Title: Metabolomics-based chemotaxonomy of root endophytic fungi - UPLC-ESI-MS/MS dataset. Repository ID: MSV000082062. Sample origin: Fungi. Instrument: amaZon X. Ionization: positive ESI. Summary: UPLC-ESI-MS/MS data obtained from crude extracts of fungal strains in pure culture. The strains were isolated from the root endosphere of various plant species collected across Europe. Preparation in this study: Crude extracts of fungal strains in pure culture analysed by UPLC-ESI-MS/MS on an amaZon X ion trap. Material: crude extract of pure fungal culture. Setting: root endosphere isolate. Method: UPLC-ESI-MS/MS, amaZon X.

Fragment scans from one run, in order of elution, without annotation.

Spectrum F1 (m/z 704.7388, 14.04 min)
S, 50-100%: [364.1845,591.2999]
M, 10-50%: [232.1049,365.1524,477.2687,592.3015]
W, 0-10%: [210.1692,250.1009,366.1624,382.2010,478.2836,577.2834,593.2860]

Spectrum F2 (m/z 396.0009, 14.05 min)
S, 50-100%: [311.1989,377.3151]
M, 10-50%: [241.0755,251.1806,253.1899,269.1761,293.1878,294.2043,307.2669,312.2218,325.2323,378.3431]
W, 0-10%: [185.0718,201.1087,213.2036,227.1875,237.1613,243.1564,252.1612,265.1277,270.2007,271.0825,283.1576,297.2178,299.1696,308.2172,313.2177,337.2026]

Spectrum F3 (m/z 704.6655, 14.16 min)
S, 50-100%: [364.1858,591.2986]
M, 10-50%: [232.1585,365.2189,477.2613,592.2600]
W, 0-10%: [250.1490,366.1771,382.1809,419.1968,420.1912,478.2456,577.3156,593.3073]

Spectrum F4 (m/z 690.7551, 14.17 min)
S, 50-100%: [350.1632,577.2886]
M, 10-50%: [351.1492,364.1931,365.1680,463.2679,571.3378,578.2893,688.3284]
W, 0-10%: [210.1435,218.1053,232.1098,250.0435,368.2191,382.1923,464.1994,477.2369,572.3350,579.2415,591.3499]

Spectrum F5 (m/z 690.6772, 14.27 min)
S, 50-100%: [350.1870,577.2722]
M, 10-50%: [309.3246,351.1552,364.1790,463.2372,477.3172,571.3926,578.2882,687.2935,688.3372]
W, 0-10%: [218.0707,232.0836,250.0647,311.3405,336.1771,352.0903,365.1788,368.1658,382.1737,435.2793,464.2615,478.2661,563.2859,572.4108,579.2245,653.3353,671.4324]

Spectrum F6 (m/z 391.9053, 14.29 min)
S, 50-100%: [149.0007]
M, 10-50%: [150.0005,166.9894,279.0358]
W, 0-10%: [112.8529,260.1827,260.8330,280.0089,281.0884]

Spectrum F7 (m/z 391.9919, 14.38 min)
S, 50-100%: [148.9796]
M, 10-50%: [166.9750,279.1034]
W, 0-10%: [112.9185,113.1217,150.0227,195.0759,260.0832,261.0095,266.2567,267.1947,268.1928,281.1280,289.1286,291.2125,307.1020,321.1479,347.2850]

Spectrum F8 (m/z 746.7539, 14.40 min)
S, 50-100%: [378.2389,619.3237]
M, 10-50%: [246.1220,379.2184,505.2786,620.3127]
W, 0-10%: [247.1081,264.1163,380.2124,396.2009,506.2998,523.3263,621.3217]

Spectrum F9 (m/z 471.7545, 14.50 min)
S, 50-100%: [172.0766]
M, 10-50%: [285.9881,288.1029]
W, 0-10%: [173.0920,174.1196,208.0418,287.0471,287.2809,289.0419,290.1008,305.2527,306.8969,317.1778,319.1648,328.2146,329.1083,345.1160,352.0683,356.0531,361.1360,367.2005,382.1258,384.9979,395.0648,395.7418,428.2244,435.3465,442.7807]

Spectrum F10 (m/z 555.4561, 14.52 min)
S, 50-100%: [313.0863,511.2493,538.3495]
M, 10-50%: [222.0321,257.0682,259.0359,314.1952,325.2400,345.1672,347.0754,371.2076,402.7101,408.0137,423.1518,449.2615,455.9287,467.1503,483.2236,493.0273,493.2596,497.2997,519.2837,535.5831,536.4456,537.1448,539.2648,553.2094,553.4867]

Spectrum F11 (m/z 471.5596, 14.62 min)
S, 50-100%: [172.0796]
M, 10-50%: [286.0016,287.9478]
W, 0-10%: [173.1377,174.0695,207.9955,210.1597,281.9926,286.3597,286.9838,287.7050,288.7126,317.2261,319.1629,329.1163,335.2137,338.2723,394.1722,396.1997,418.2093,420.3350,424.2822,428.8018,434.3233,453.3031,454.1728,462.2093,469.4057]

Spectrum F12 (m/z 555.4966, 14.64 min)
S, 50-100%: [298.2065,511.2091]
M, 10-50%: [177.0553,221.9654,255.1196,270.2282,283.2437,313.1801,313.3589,352.0802,361.0842,371.1967,407.9875,410.7094,431.3917,437.2405,467.1957,493.2330,495.3308,499.3891,512.2465,513.2437,536.3190,537.1544,538.2984,539.3671,551.3250,553.2529]
